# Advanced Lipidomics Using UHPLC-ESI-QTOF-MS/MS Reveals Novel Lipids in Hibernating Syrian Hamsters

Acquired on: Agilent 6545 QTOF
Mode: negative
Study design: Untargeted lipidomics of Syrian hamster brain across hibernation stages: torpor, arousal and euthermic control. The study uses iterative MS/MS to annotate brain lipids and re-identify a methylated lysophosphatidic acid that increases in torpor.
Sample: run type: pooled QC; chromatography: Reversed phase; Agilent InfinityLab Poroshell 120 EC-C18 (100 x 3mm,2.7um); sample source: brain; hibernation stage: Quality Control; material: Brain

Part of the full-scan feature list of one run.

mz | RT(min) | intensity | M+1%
953.617 | 8.99 | 1.0e4 | 49
789.613 | 9.00 | 1.7e5 | 45
871.615 | 9.00 | 2.7e4 | 47
775.548 | 9.01 | 8.1e3 | 41
838.559 | 9.04 | 9.8e3 | -
792.577 | 9.09 | 2.9e5 | 46
874.579 | 9.09 | 4.6e4 | 49
957.584 | 9.09 | 6.8e3 | 32
956.581 | 9.11 | 1.3e4 | -
748.529 | 9.13 | 2.4e5 | 45
830.531 | 9.18 | 1.6e4 | 48
788.544 | 9.20 | 3.2e4 | 43
810.526 | 9.21 | 7.0e3 | 47
395.389 | 9.24 | 7.8e3 | -
892.607 | 9.27 | 2.2e4 | 54
786.609 | 9.29 | 3.8e4 | 47
726.588 | 9.30 | 9.5e3 | 47
625.516 | 9.31 | 3.1e4 | -
648.535 | 9.33 | 1.4e4 | 36
600.495 | 9.33 | 8.2e3 | 36
579.393 | 9.34 | 6.8e3 | -
676.512 | 9.35 | 2.9e4 | 40
626.519 | 9.35 | 1.3e4 | 24
622.543 | 9.35 | 1.3e6 | 37
562.520 | 9.35 | 5.9e4 | 36
598.496 | 9.35 | 2.3e4 | 39
900.594 | 9.37 | 6.7e4 | -
818.593 | 9.38 | 5.2e5 | 50
1578.167 | 9.39 | 9.1e3 | 108
901.597 | 9.40 | 3.1e4 | -
902.600 | 9.43 | 9.0e3 | -
766.539 | 9.44 | 2.3e4 | 45
982.597 | 9.47 | 1.6e4 | 52
724.527 | 9.50 | 7.5e3 | 48
790.540 | 9.61 | 3.9e5 | 50
872.542 | 9.61 | 4.6e4 | 46
954.544 | 9.63 | 1.2e4 | 53
878.602 | 9.64 | 2.5e4 | 49
844.606 | 9.66 | 2.8e4 | -
904.619 | 9.67 | 1.2e5 | 49
926.608 | 9.67 | 6.3e3 | 54
845.610 | 9.69 | 1.3e4 | 32
598.541 | 9.71 | 6.9e3 | 39
798.525 | 9.72 | 7.7e3 | 48
716.523 | 9.73 | 4.8e4 | 43
868.607 | 9.79 | 4.6e4 | 49
950.609 | 9.80 | 9.2e3 | -
870.612 | 9.82 | 6.7e3 | -
748.528 | 9.89 | 7.0e3 | -
119.036 | 9.89 | 1.2e4 | -
824.542 | 9.99 | 1.4e4 | 51
742.539 | 10.01 | 8.4e4 | 43
850.545 | 10.09 | 7.0e3 | -
610.540 | 10.10 | 2.7e4 | 40
930.544 | 10.10 | 1.5e4 | 52
766.540 | 10.11 | 3.2e5 | 45
848.542 | 10.11 | 4.3e4 | 48
862.607 | 10.12 | 2.4e4 | 50
888.625 | 10.15 | 3.6e5 | 55
788.625 | 10.19 | 1.2e4 | 48
791.599 | 10.19 | 6.9e3 | 51
750.543 | 10.21 | 6.3e3 | -
792.553 | 10.34 | 6.6e3 | 52
880.618 | 10.49 | 9.2e3 | -
789.572 | 10.50 | 1.0e4 | 43
940.000 | 10.58 | 2.3e4 | -
906.633 | 10.58 | 1.3e4 | 53
832.606 | 10.69 | 6.8e3 | 53
750.544 | 10.72 | 3.9e4 | 48
832.546 | 10.73 | 8.0e3 | 46
100.967 | 10.76 | 3.2e4 | -
118.924 | 10.80 | 1.4e4 | -
815.588 | 10.84 | 1.5e4 | 52
856.546 | 10.84 | 2.2e4 | 51
774.544 | 10.85 | 1.5e5 | 45
938.549 | 10.85 | 8.0e3 | 60
699.520 | 10.98 | 1.5e4 | -
804.611 | 11.03 | 1.3e4 | 54
776.559 | 11.04 | 8.2e4 | 43
858.561 | 11.04 | 1.3e4 | 53
864.623 | 11.05 | 1.3e4 | 49
700.528 | 11.06 | 8.1e4 | 37
890.640 | 11.07 | 1.1e5 | 47
782.531 | 11.08 | 1.3e4 | -
884.607 | 11.16 | 1.5e4 | 47
770.615 | 11.17 | 1.5e5 | 45
830.635 | 11.17 | 3.3e4 | 51
912.637 | 11.17 | 1.0e4 | 51
930.596 | 11.17 | 7.5e3 | 65
874.556 | 11.17 | 6.3e3 | 60
806.592 | 11.18 | 5.7e4 | 43
833.611 | 11.19 | 9.1e4 | 49
792.554 | 11.19 | 3.4e4 | 48
836.622 | 11.19 | 1.2e4 | 38
859.626 | 11.23 | 7.5e4 | 44
856.644 | 11.23 | 4.1e4 | 46
882.646 | 11.23 | 2.2e4 | 45
725.534 | 11.23 | 1.9e4 | -
890.549 | 11.23 | 1.6e4 | 55
910.622 | 11.23 | 1.2e4 | 52
862.638 | 11.23 | 9.9e3 | 45
956.612 | 11.23 | 7.0e3 | 55
796.631 | 11.24 | 1.6e5 | 46
832.607 | 11.24 | 5.9e4 | -
938.654 | 11.24 | 7.9e3 | 51
1524.180 | 11.24 | 1.1e4 | 98
726.545 | 11.25 | 4.0e5 | 45
902.638 | 11.25 | 9.3e3 | 52
808.547 | 11.26 | 5.4e4 | 44
876.623 | 11.26 | 8.0e3 | 48
750.545 | 11.28 | 3.0e5 | 46
832.547 | 11.29 | 4.3e4 | 49
1292.086 | 11.29 | 7.4e3 | 98
856.742 | 11.29 | 6.9e3 | 58
696.487 | 11.29 | 8.4e3 | 48
842.726 | 11.29 | 7.4e3 | 57
914.549 | 11.30 | 1.2e4 | 58
1130.078 | 11.30 | 9.5e3 | 78
724.518 | 11.30 | 9.1e3 | -
624.560 | 11.31 | 4.3e6 | 52
627.534 | 11.31 | 3.5e5 | 37
564.536 | 11.31 | 2.6e5 | 36
848.807 | 11.31 | 1.7e4 | 55
649.555 | 11.31 | 1.1e4 | -
610.540 | 11.31 | 7.2e3 | 45
678.529 | 11.32 | 1.4e5 | 38
650.552 | 11.32 | 5.4e4 | 34
820.776 | 11.32 | 1.2e4 | 53
600.513 | 11.33 | 1.9e5 | 38
112.985 | 11.34 | 1.1e4 | -
127.054 | 11.34 | 6.7e3 | -
675.520 | 11.36 | 8.6e4 | 41
817.644 | 11.36 | 3.8e4 | 45
899.646 | 11.36 | 9.3e3 | 49
902.610 | 11.39 | 3.8e4 | 49
776.559 | 11.39 | 1.9e4 | 44
820.608 | 11.40 | 1.6e5 | 43
984.612 | 11.40 | 1.4e4 | 55
896.639 | 11.41 | 9.4e3 | 54
796.630 | 11.42 | 5.3e4 | 48
856.651 | 11.43 | 1.2e4 | 55
832.606 | 11.43 | 1.0e4 | 51
859.625 | 11.43 | 1.1e4 | 59
882.666 | 11.44 | 1.3e4 | 61
858.623 | 11.44 | 8.9e3 | -
822.645 | 11.45 | 6.6e4 | 50
754.619 | 11.47 | 1.4e4 | 48
790.596 | 11.47 | 1.1e4 | 41
817.616 | 11.47 | 9.7e3 | 51
701.536 | 11.48 | 1.6e5 | 42
814.641 | 11.48 | 5.8e4 | 44
752.559 | 11.48 | 4.7e4 | 44
768.553 | 11.48 | 1.0e4 | 54
816.576 | 11.48 | 1.3e4 | -
840.656 | 11.50 | 2.7e4 | 51
846.624 | 11.51 | 4.4e5 | 51
650.573 | 11.51 | 2.7e5 | 39
794.571 | 11.51 | 1.9e5 | 44
906.634 | 11.51 | 3.0e4 | 50
876.572 | 11.51 | 1.7e4 | 54
704.544 | 11.51 | 1.2e4 | -
764.559 | 11.51 | 8.4e3 | 56
817.579 | 11.51 | 6.4e3 | -
780.634 | 11.51 | 6.3e3 | 54
928.626 | 11.52 | 9.0e4 | 49
653.547 | 11.52 | 1.2e4 | 39
590.551 | 11.52 | 8.7e3 | 44
626.528 | 11.52 | 7.8e3 | -
1010.628 | 11.53 | 2.3e4 | 52
651.520 | 11.53 | 1.1e4 | 52
465.306 | 11.54 | 1.8e4 | -
1092.630 | 11.54 | 7.4e3 | 59
818.576 | 11.55 | 7.0e3 | 51
872.637 | 11.56 | 3.3e4 | -
676.586 | 11.56 | 8.3e3 | 46
842.591 | 11.57 | 1.7e4 | 55
954.639 | 11.57 | 8.4e3 | 56
772.630 | 11.58 | 5.4e4 | 43
423.420 | 11.58 | 2.1e4 | 29
832.651 | 11.58 | 1.6e4 | 50
808.606 | 11.58 | 1.5e4 | 46
744.555 | 11.59 | 1.9e5 | 42
826.557 | 11.59 | 3.0e4 | 49
908.560 | 11.59 | 1.0e4 | 58
851.592 | 11.59 | 7.9e3 | -
798.646 | 11.60 | 5.6e4 | 49
775.597 | 11.60 | 2.7e4 | 56
835.625 | 11.60 | 2.1e4 | 60
858.666 | 11.60 | 1.5e4 | 53
714.543 | 11.60 | 1.1e4 | 41
877.606 | 11.60 | 6.9e3 | 58
890.640 | 11.61 | 2.5e5 | 49
834.622 | 11.61 | 1.9e4 | -
861.641 | 11.61 | 1.6e4 | -
916.654 | 11.61 | 1.0e4 | 56
677.535 | 11.61 | 8.1e3 | 48
776.560 | 11.62 | 3.6e4 | 52
858.562 | 11.62 | 6.4e3 | 54
626.572 | 11.63 | 1.0e5 | 36
770.570 | 11.63 | 8.5e4 | 44
866.672 | 11.63 | 3.8e4 | 52
852.574 | 11.63 | 1.7e4 | 48
869.647 | 11.63 | 1.6e4 | -
842.625 | 11.63 | 1.5e4 | 67
806.650 | 11.63 | 9.2e3 | 57
629.546 | 11.63 | 9.0e3 | 38
834.562 | 11.63 | 7.9e3 | 48
934.576 | 11.63 | 6.3e3 | 52
784.630 | 11.63 | 4.2e4 | 48
820.606 | 11.63 | 1.4e4 | 48
844.645 | 11.63 | 1.3e4 | 47
848.625 | 11.64 | 2.7e4 | 37
459.325 | 11.64 | 1.1e4 | 38
810.646 | 11.65 | 1.6e5 | 46
873.642 | 11.65 | 5.2e4 | 46
870.664 | 11.65 | 4.0e4 | 44
740.559 | 11.65 | 1.2e4 | 47
952.670 | 11.65 | 1.2e4 | 54
924.639 | 11.65 | 9.4e3 | 55
551.483 | 11.65 | 7.6e3 | 40
255.232 | 11.66 | 1.4e5 | -
801.609 | 11.66 | 6.3e4 | 48
283.263 | 11.67 | 2.5e5 | 16
908.649 | 11.68 | 1.7e4 | 57
794.569 | 11.68 | 7.0e3 | -
816.657 | 11.70 | 7.5e4 | 46
623.572 | 11.70 | 3.1e4 | 40
792.612 | 11.70 | 2.4e4 | 46
756.635 | 11.70 | 1.8e4 | 39
824.661 | 11.70 | 1.7e4 | 58
898.658 | 11.70 | 8.3e3 | 60
614.527 | 11.70 | 7.9e3 | 38
860.637 | 11.70 | 7.8e3 | -
638.572 | 11.71 | 8.9e4 | 40
819.633 | 11.71 | 3.4e4 | 51
641.546 | 11.71 | 1.8e4 | 40
689.536 | 11.71 | 7.1e3 | 47
692.545 | 11.71 | 6.9e3 | 46
842.671 | 11.72 | 2.7e4 | 55
141.016 | 11.73 | 2.7e4 | 7
845.653 | 11.73 | 1.1e4 | -
892.655 | 11.73 | 7.6e4 | 52
683.525 | 11.73 | 4.3e4 | 43
804.591 | 11.73 | 2.9e4 | 47
836.658 | 11.73 | 7.9e3 | 53
817.604 | 11.75 | 2.7e4 | -
752.559 | 11.75 | 1.6e4 | -
820.580 | 11.75 | 9.5e3 | 51
118.923 | 11.76 | 1.2e4 | -
311.294 | 11.76 | 7.2e3 | -
778.577 | 11.77 | 4.6e5 | 48
860.579 | 11.77 | 8.6e4 | 49
942.581 | 11.77 | 3.0e4 | 51
854.672 | 11.77 | 2.3e4 | 53
1024.584 | 11.77 | 1.1e4 | 55
857.649 | 11.77 | 1.0e4 | -
529.463 | 11.78 | 1.9e6 | 35
709.541 | 11.78 | 8.0e4 | 42
843.619 | 11.78 | 3.8e4 | 50
830.626 | 11.78 | 1.1e4 | 62
819.576 | 11.78 | 8.0e3 | -
802.574 | 11.78 | 8.1e3 | 54
664.587 | 11.79 | 1.6e4 | 40
702.543 | 11.79 | 1.1e4 | -
868.686 | 11.79 | 8.5e3 | 59
409.276 | 11.80 | 3.5e4 | 30
892.565 | 11.81 | 2.2e4 | 51
786.645 | 11.81 | 1.1e4 | 53
469.302 | 11.81 | 8.8e3 | -
974.568 | 11.81 | 7.8e3 | 54
849.640 | 11.81 | 7.4e3 | 57
869.634 | 11.81 | 7.1e3 | -
690.603 | 11.81 | 6.9e3 | 55
848.636 | 11.81 | 6.6e3 | -
703.507 | 11.81 | 6.3e3 | -
728.560 | 11.82 | 5.5e5 | 44
727.552 | 11.82 | 1.9e5 | -
810.563 | 11.82 | 7.3e4 | 43
812.661 | 11.82 | 1.5e4 | 50
627.519 | 11.83 | 4.5e4 | 35
659.524 | 11.83 | 2.2e4 | 42
798.647 | 11.84 | 6.1e5 | 51
884.684 | 11.84 | 5.1e5 | 55
754.576 | 11.84 | 4.6e5 | 47
858.668 | 11.84 | 1.5e5 | 47
1580.246 | 11.84 | 1.2e5 | 106
1554.231 | 11.84 | 1.1e5 | 105
938.654 | 11.84 | 5.8e4 | 51
1528.213 | 11.84 | 1.9e4 | 96
984.644 | 11.84 | 1.9e4 | 66
912.638 | 11.84 | 1.5e4 | 54
824.663 | 11.85 | 2.2e6 | 52
887.659 | 11.85 | 2.9e5 | 50
861.643 | 11.85 | 1.7e5 | 61
860.640 | 11.85 | 1.6e5 | -
906.664 | 11.85 | 2.9e4 | 51
1650.331 | 11.85 | 2.2e4 | 106
956.613 | 11.85 | 1.4e4 | 68
1624.314 | 11.85 | 1.4e4 | 110
880.648 | 11.85 | 8.1e3 | 50
1108.933 | 11.85 | 7.5e3 | 71
924.690 | 11.85 | 6.5e3 | 50
966.686 | 11.86 | 7.1e4 | 52
834.623 | 11.86 | 4.0e4 | 49
685.541 | 11.87 | 1.1e5 | 44
836.579 | 11.87 | 4.6e4 | 50
1048.688 | 11.87 | 1.3e4 | 51
988.666 | 11.87 | 7.4e3 | 58
653.537 | 11.88 | 4.2e5 | 42
822.601 | 11.88 | 9.9e3 | 47
527.482 | 11.88 | 3.2e4 | 40
281.248 | 11.88 | 1.4e4 | 25
918.581 | 11.88 | 1.4e4 | 47
832.643 | 11.88 | 8.6e3 | 54
629.491 | 11.88 | 8.0e3 | 39
479.322 | 11.89 | 1.5e5 | 30
467.302 | 11.89 | 8.6e4 | 32
579.393 | 11.89 | 6.7e4 | 41
679.507 | 11.89 | 2.6e4 | 43
521.367 | 11.89 | 1.9e4 | 38
437.435 | 11.89 | 1.9e4 | 31
407.280 | 11.89 | 1.7e4 | -
507.353 | 11.89 | 1.2e4 | 37
850.675 | 11.89 | 6.7e3 | 52
703.553 | 11.90 | 1.4e6 | 43
652.589 | 11.90 | 9.8e5 | 43
655.562 | 11.90 | 1.1e5 | 36
628.543 | 11.90 | 3.4e4 | 43
592.566 | 11.90 | 2.9e4 | 43
876.837 | 11.90 | 7.0e3 | 56
780.591 | 11.91 | 4.9e4 | 45
681.573 | 11.91 | 1.5e4 | -
862.594 | 11.91 | 9.0e3 | 52
678.604 | 11.92 | 1.7e5 | 50
679.551 | 11.92 | 1.0e5 | 40
868.690 | 11.93 | 1.3e6 | 54
808.668 | 11.93 | 3.0e5 | 48
871.685 | 11.93 | 2.8e5 | 45
844.645 | 11.93 | 1.3e5 | 58
950.691 | 11.93 | 9.4e4 | 52
842.672 | 11.93 | 6.8e4 | 49
922.659 | 11.93 | 3.9e4 | 52
953.694 | 11.93 | 3.1e4 | -
1032.693 | 11.93 | 1.9e4 | 60
782.650 | 11.93 | 1.4e4 | 51
968.651 | 11.93 | 9.0e3 | 68
940.619 | 11.93 | 6.9e3 | 67
818.627 | 11.93 | 6.8e3 | 54
211.061 | 11.93 | 6.4e3 | -
1035.696 | 11.93 | 1.0e4 | -
527.446 | 11.94 | 5.0e4 | 29
826.678 | 11.96 | 3.3e5 | 55
800.663 | 11.96 | 3.3e5 | 48
704.620 | 11.96 | 3.0e5 | 48
886.699 | 11.96 | 8.7e4 | 48
860.683 | 11.96 | 8.1e4 | 52
968.701 | 11.96 | 2.5e4 | 57
707.594 | 11.96 | 2.5e4 | 46
942.685 | 11.96 | 2.4e4 | 49
772.585 | 11.96 | 2.0e4 | 47
758.591 | 11.96 | 9.5e3 | 52
908.682 | 11.96 | 8.4e3 | 57
644.597 | 11.96 | 7.9e3 | 48
682.578 | 11.96 | 6.9e3 | 38
1050.703 | 11.96 | 6.3e3 | 58
863.657 | 11.97 | 7.3e4 | 55
889.673 | 11.97 | 4.6e4 | 53
862.656 | 11.97 | 4.6e4 | -
836.638 | 11.97 | 3.8e4 | 50
940.669 | 11.97 | 1.1e4 | 56
914.653 | 11.97 | 1.0e4 | 50
882.664 | 11.97 | 7.1e3 | 61
838.677 | 11.98 | 9.0e4 | 50
874.657 | 11.98 | 5.3e4 | -
803.626 | 11.98 | 4.0e4 | 45
798.601 | 11.98 | 2.7e4 | 45
898.697 | 11.98 | 1.7e4 | 56
742.574 | 11.98 | 1.4e4 | 49
956.660 | 11.98 | 1.0e4 | 55
1026.752 | 11.98 | 6.6e3 | 57
812.663 | 11.98 | 3.2e5 | 51
875.658 | 11.98 | 8.2e4 | 45
848.640 | 11.98 | 5.5e4 | 49
829.641 | 11.98 | 5.0e4 | 49
954.689 | 11.98 | 2.4e4 | 50
901.673 | 11.98 | 2.1e4 | 43
768.590 | 11.98 | 1.4e4 | 51
900.671 | 11.98 | 1.2e4 | -
926.655 | 11.98 | 1.1e4 | 54
894.665 | 11.98 | 9.9e3 | 48
832.617 | 11.98 | 8.2e3 | 50
1036.695 | 11.98 | 6.8e3 | -
806.605 | 12.00 | 4.1e4 | 52
421.296 | 12.00 | 1.4e4 | -
888.609 | 12.00 | 8.1e3 | 51
870.705 | 12.02 | 3.6e5 | 56
873.683 | 12.02 | 1.1e5 | 54
846.659 | 12.02 | 7.9e4 | 72
810.683 | 12.02 | 7.5e4 | 49
654.603 | 12.02 | 4.6e4 | 45
